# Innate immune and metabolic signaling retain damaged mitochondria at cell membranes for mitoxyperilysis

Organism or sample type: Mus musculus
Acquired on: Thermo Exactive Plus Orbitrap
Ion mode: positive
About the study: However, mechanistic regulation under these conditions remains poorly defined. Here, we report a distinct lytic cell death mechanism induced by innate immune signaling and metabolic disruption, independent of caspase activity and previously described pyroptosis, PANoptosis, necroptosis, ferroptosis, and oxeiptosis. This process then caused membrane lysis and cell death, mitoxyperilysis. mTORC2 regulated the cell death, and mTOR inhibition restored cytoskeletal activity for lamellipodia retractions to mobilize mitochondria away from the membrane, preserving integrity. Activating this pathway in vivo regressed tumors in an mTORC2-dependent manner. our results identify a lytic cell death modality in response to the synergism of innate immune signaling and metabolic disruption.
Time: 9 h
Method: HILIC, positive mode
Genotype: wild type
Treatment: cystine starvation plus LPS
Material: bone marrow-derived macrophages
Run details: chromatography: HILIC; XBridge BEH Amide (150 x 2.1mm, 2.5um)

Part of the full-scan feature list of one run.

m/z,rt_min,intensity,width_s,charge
251.732,10.84,1.8e5,11,-
281.294,10.84,1.8e5,16,-
336.313,10.88,1.7e6,28,1
546.353,10.88,1.6e6,9,1
582.423,10.88,1.6e6,14,-
71.085,10.88,1.0e6,25,-
72.081,10.88,7.9e5,18,-
288.289,10.88,7.6e5,16,1
460.279,10.88,7.5e5,7,-
538.422,10.88,7.5e5,9,-
242.185,10.88,4.9e5,12,-
242.384,10.88,4.7e5,7,-
85.101,10.88,3.7e5,33,-
859.528,10.88,3.5e5,14,1
178.122,10.88,3.4e5,44,-
536.370,10.88,3.4e5,16,-
192.138,10.88,3.0e5,56,-
346.309,10.88,2.8e5,16,-
629.549,10.92,1.9e6,21,1
601.518,10.92,1.1e6,14,1
256.299,10.92,7.5e5,18,-
734.494,10.92,7.3e5,71,1
863.560,10.92,5.0e5,14,1
505.521,10.92,4.6e5,14,-
580.407,10.92,4.4e5,11,-
340.393,10.92,3.9e5,18,-
91.622,10.92,3.9e5,40,-
214.336,10.92,3.9e5,18,-
878.571,10.92,2.7e5,9,-
861.544,10.92,2.5e5,7,-
661.525,10.92,1.9e5,14,-
140.082,10.92,1.9e5,26,-
575.502,10.96,8.5e5,11,1
880.587,10.96,7.4e5,14,1
542.324,10.96,2.8e5,12,-
215.143,10.96,1.9e5,85,-
835.527,10.96,1.8e5,52,-
278.185,11.00,2.4e6,14,2
308.282,11.00,1.9e6,16,1
215.250,11.00,1.5e6,14,1
322.297,11.00,1.4e6,16,1
520.339,11.00,1.3e6,18,1
282.119,11.00,1.2e6,33,-
555.362,11.00,1.0e6,16,1
170.096,11.00,9.3e5,406,-
508.339,11.00,8.8e5,9,-
477.490,11.00,8.0e5,14,1
229.266,11.00,4.3e5,14,-
816.700,11.00,3.2e5,42,-
776.540,11.00,3.0e5,83,-
761.512,11.00,2.4e5,64,-
184.169,11.00,2.2e5,28,-
212.237,11.00,2.1e5,18,-
518.321,11.04,1.5e6,9,-
343.210,11.04,1.3e6,401,-
577.517,11.04,1.2e6,16,1
323.318,11.04,1.1e6,18,1
372.310,11.04,8.2e5,9,-
605.549,11.04,7.3e5,26,1
554.391,11.04,7.1e5,9,-
337.333,11.04,6.6e5,18,-
214.171,11.04,4.6e5,12,-
784.506,11.04,4.5e5,78,1
394.265,11.04,4.2e5,9,-
315.614,11.04,2.7e5,12,-
549.487,11.04,2.6e5,12,-
339.330,11.04,2.3e5,21,-
449.458,11.04,2.3e5,9,-
298.309,11.04,1.8e5,9,-
108.073,11.07,9.7e5,413,-
504.305,11.07,8.0e5,9,-
502.290,11.07,4.9e5,12,-
191.143,11.07,4.8e5,16,-
506.360,11.07,4.6e5,9,-
525.353,11.07,2.3e5,12,3
308.274,11.07,1.9e5,19,-
480.307,11.11,2.7e6,9,1
788.540,11.11,2.1e6,85,-
212.175,11.11,9.5e5,66,-
311.105,11.11,5.9e5,24,1
494.359,11.11,5.5e5,9,-
760.508,11.11,5.1e5,71,-
161.092,11.11,3.9e5,14,-
152.056,11.11,2.4e5,106,-
504.341,11.11,2.3e5,16,-
99.092,11.11,2.2e5,12,-
423.430,11.11,2.2e5,12,-
480.344,11.15,2.7e6,9,-
270.315,11.15,1.7e6,14,1
812.539,11.15,1.2e6,94,1
544.339,11.15,8.4e5,9,-
294.266,11.15,7.3e5,14,-
155.154,11.15,6.7e5,16,-
309.302,11.15,4.9e5,14,-
810.523,11.15,4.2e5,83,1
157.133,11.15,2.6e5,243,-
395.398,11.15,2.6e5,12,-
296.263,11.15,2.2e5,9,-
201.234,11.15,1.9e5,9,-
466.328,11.19,2.6e6,10,1
